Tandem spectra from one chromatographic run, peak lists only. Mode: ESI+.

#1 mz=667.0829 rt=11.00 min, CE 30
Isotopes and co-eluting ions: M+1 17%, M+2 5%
(136.0620 100),
(348.0704 22)

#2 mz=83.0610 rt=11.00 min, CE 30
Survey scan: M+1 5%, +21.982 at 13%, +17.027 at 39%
(54.0346 1),
(55.0299 1),
(55.0550 1),
(56.0503 8),
(83.0611 100)

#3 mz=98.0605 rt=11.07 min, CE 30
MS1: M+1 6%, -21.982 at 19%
(55.0186 100),
(55.0550 4),
(70.0658 27),
(98.0606 39)

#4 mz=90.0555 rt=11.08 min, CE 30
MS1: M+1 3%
(58.0658 7),
(61.0291 10),
(70.0659 5),
(72.0451 96),
(72.0815 82),
(73.0291 6),
(90.0555 100)

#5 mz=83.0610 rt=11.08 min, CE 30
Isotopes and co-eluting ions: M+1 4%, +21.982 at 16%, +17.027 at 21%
(56.0502 7),
(65.0652 1),
(83.0610 100)

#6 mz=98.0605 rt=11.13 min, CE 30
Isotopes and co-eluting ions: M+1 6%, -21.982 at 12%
(55.0186 100),
(55.0550 4),
(70.0658 27),
(98.0606 40)

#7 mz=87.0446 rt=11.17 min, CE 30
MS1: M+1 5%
(69.0342 1),
(70.0658 1),
(87.0447 100)

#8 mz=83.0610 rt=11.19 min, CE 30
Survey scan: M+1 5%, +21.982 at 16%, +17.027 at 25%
(56.0502 5),
(68.0456 1),
(83.0610 100)

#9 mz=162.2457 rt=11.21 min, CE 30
(60.0815 69),
(85.0290 15),
(102.0918 22),
(103.0395 100)

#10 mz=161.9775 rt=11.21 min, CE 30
(60.0815 69),
(85.0291 14),
(102.0918 23),
(103.0395 100)

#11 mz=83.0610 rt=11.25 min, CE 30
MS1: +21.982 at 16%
(56.0502 6),
(83.0610 100)

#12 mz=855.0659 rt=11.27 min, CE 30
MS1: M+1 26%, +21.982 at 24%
(136.0620 100),
(348.0704 24),
(428.0368 15)

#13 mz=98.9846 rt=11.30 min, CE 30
(80.9743 1),
(98.9847 100)

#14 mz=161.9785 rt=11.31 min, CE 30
(60.0815 69),
(85.0290 12),
(102.0918 23),
(103.0394 100)

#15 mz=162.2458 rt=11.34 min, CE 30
(60.0815 63),
(85.0290 14),
(102.0918 23),
(103.0395 100)

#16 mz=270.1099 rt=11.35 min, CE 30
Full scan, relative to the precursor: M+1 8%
(98.0971 100),
(270.1102 4)

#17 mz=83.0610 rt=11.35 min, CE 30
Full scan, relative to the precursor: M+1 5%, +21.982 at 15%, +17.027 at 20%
(55.0298 1),
(56.0502 5),
(83.0610 100)

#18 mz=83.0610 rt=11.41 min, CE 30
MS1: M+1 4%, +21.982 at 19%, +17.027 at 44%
(54.0346 1),
(55.0298 1),
(55.0549 1),
(56.0502 5),
(83.0610 100)

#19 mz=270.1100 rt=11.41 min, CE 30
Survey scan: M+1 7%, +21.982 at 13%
(98.0970 100)

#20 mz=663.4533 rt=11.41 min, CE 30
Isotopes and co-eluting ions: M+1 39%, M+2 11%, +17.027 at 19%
(383.1407 8),
(439.2034 44),
(495.2662 100),
(551.3287 14)

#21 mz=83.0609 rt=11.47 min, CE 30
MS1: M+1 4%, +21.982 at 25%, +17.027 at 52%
(54.0346 1),
(55.0298 1),
(55.0550 1),
(56.0502 5),
(83.0610 100)

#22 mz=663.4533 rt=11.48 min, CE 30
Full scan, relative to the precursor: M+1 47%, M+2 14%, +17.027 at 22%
(383.1404 8),
(439.2032 42),
(495.2658 100),
(551.3283 15)

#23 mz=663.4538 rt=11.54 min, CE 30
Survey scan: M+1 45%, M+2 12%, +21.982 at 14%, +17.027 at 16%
(383.1407 8),
(439.2035 43),
(495.2662 100),
(551.3288 14)

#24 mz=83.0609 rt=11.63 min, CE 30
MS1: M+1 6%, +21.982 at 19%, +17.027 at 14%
(55.0550 1),
(56.0502 6),
(83.0610 100)

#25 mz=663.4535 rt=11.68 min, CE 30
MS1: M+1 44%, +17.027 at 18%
(383.1406 8),
(439.2032 43),
(495.2659 100),
(551.3284 13)

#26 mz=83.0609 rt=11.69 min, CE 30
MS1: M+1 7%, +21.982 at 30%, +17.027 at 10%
(56.0502 6),
(83.0610 100)

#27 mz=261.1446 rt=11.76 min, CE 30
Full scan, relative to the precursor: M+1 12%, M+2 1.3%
(215.1391 13),
(261.1446 100)

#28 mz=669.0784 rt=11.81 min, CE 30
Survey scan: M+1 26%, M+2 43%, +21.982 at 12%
(145.0608 7),
(214.9782 4),
(231.0434 29),
(234.9682 6),
(242.9733 6),
(244.9888 4),
(260.9838 36),
(266.9401 31),
(288.0647 15),
(288.9786 29),
(292.9558 58),
(300.9784 6),
(318.9889 6),
(320.9508 100),
(330.0044 6),
(330.0231 17),
(342.0049 4),
(346.0002 4),
(361.9951 8),
(364.0105 12),
(377.9721 9),
(395.9828 23)

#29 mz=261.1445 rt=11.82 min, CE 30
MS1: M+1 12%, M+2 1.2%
(215.1391 13),
(261.1446 100)

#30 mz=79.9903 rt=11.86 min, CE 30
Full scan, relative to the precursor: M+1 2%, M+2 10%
(53.0393 100),
(60.0023 31),
(66.8840 32),
(69.5043 32)

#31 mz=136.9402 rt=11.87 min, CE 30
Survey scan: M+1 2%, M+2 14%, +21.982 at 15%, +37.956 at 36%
(60.0474 100)

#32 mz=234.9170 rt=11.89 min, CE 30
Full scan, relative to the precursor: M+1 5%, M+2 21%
(136.9403 100)

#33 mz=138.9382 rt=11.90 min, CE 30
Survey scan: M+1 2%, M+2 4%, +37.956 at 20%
(55.9907 83),
(66.0342 100),
(70.0656 91)

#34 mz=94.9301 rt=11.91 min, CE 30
(85.7432 1),
(94.9302 100)

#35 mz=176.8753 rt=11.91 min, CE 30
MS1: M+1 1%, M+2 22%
(176.8755 100)

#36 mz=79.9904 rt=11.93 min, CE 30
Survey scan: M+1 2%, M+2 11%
(55.4253 99),
(63.3635 100),
(64.8819 96),
(71.6623 94)

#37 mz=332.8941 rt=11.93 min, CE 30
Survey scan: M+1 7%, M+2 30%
(136.9404 100)

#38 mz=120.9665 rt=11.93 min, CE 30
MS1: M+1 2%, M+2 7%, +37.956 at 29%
(63.0888 100),
(64.0587 90),
(78.9610 91),
(85.9995 99)

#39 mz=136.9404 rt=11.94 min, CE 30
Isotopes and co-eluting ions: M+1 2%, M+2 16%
(51.6376 74),
(58.0075 100),
(58.8436 80),
(67.9912 77),
(68.8689 80),
(71.6745 84),
(79.1417 80),
(102.6388 83),
(120.9980 78)

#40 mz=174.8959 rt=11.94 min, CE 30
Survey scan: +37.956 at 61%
(156.8854 24),
(165.1030 3),
(174.8959 100)

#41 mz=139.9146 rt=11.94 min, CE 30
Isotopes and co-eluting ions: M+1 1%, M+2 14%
(59.9269 57),
(74.0876 56),
(74.0971 98),
(98.9760 100)

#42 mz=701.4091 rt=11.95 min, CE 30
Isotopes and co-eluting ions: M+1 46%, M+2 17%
(80.1048 10),
(110.9314 10),
(121.8307 10),
(122.1627 11),
(147.9811 13),
(233.9825 14),
(291.8042 10),
(306.2441 12),
(314.0742 11),
(345.7115 11),
(390.3343 11),
(496.1752 10),
(501.1523 11),
(562.3212 11),
(701.4100 100)

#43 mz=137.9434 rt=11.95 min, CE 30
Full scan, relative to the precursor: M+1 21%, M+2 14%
(53.9956 83),
(81.0570 92),
(89.0930 92),
(95.0731 100)

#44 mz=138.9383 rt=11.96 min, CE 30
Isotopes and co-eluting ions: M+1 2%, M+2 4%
(50.7448 92),
(62.3559 91),
(77.5056 100),
(84.0234 90),
(85.5169 88)

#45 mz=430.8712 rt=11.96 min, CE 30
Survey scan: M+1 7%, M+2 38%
(136.9403 100),
(234.8337 4),
(234.9170 6)

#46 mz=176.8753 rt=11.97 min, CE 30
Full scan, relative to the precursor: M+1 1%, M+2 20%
(176.8754 100)

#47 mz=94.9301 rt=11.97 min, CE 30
(65.1056 1),
(87.9051 1),
(94.9301 100)

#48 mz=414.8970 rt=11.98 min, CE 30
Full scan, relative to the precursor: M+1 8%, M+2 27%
(136.9403 100),
(218.9432 7),
(234.9171 3)

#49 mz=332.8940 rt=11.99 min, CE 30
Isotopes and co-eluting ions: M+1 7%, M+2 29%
(136.9403 100)

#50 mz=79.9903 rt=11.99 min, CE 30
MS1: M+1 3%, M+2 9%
(50.7286 91),
(52.6414 89),
(53.4804 87),
(67.2041 81),
(67.7358 91),
(68.7013 82),
(71.5773 85),
(73.8965 91),
(75.2028 100)

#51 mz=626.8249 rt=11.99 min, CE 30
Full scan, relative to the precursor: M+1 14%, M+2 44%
(136.9403 100),
(234.9172 57)

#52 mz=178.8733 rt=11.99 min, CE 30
(178.8734 100),
(179.0634 1)

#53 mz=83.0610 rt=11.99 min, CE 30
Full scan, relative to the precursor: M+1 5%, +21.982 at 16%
(56.0502 6),
(83.0609 100)

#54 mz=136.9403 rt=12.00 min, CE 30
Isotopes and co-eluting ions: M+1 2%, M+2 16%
(51.3760 97),
(53.3926 91),
(67.5017 100),
(107.2901 91),
(112.9661 85),
(117.5588 98),
(122.0416 96),
(134.7692 94)

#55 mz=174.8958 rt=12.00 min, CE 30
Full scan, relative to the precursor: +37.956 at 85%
(156.8852 21),
(165.0079 3),
(174.8960 100)

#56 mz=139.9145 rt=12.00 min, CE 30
(53.8247 77),
(74.2100 89),
(79.7779 78),
(82.4067 91),
(85.6401 81),
(89.8037 85),
(91.6244 77),
(93.2581 84),
(95.3894 78),
(98.9759 99),
(101.1994 100),
(105.4722 75),
(106.0697 68)

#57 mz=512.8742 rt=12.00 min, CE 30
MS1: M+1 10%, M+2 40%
(136.9403 100),
(218.9433 11),
(234.9172 9)

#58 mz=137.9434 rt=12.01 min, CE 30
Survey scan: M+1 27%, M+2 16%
(50.3762 86),
(50.6078 74),
(54.8712 70),
(55.6223 72),
(59.5987 72),
(61.0512 72),
(66.4452 83),
(80.7601 78),
(82.5829 77),
(124.8399 100)

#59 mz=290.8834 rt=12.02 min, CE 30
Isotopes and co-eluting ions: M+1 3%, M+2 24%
(84.0814 4),
(94.9303 100),
(130.0865 5)

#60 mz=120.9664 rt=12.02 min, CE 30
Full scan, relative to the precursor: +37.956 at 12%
(52.4505 74),
(53.2226 81),
(55.8665 70),
(55.9090 73),
(64.4708 70),
(95.6958 92),
(101.4950 69),
(104.6360 80),
(107.2858 100),
(108.9876 74),
(111.4804 79),
(112.1717 80),
(119.4182 68)

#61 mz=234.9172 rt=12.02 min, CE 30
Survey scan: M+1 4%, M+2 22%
(136.9402 100)

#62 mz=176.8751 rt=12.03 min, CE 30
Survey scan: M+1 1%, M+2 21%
(176.8754 100)

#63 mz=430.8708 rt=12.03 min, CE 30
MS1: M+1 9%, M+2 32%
(136.9403 100),
(234.9171 5)

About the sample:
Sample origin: Mus musculus
MS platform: Thermo Q Exactive HF-X Orbitrap
Sample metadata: material: Liver; method: HILIC positive mode; genotype: wild type; extract: acetonitrile/methanol/water 4/4/2; treatment: fed (control)
Data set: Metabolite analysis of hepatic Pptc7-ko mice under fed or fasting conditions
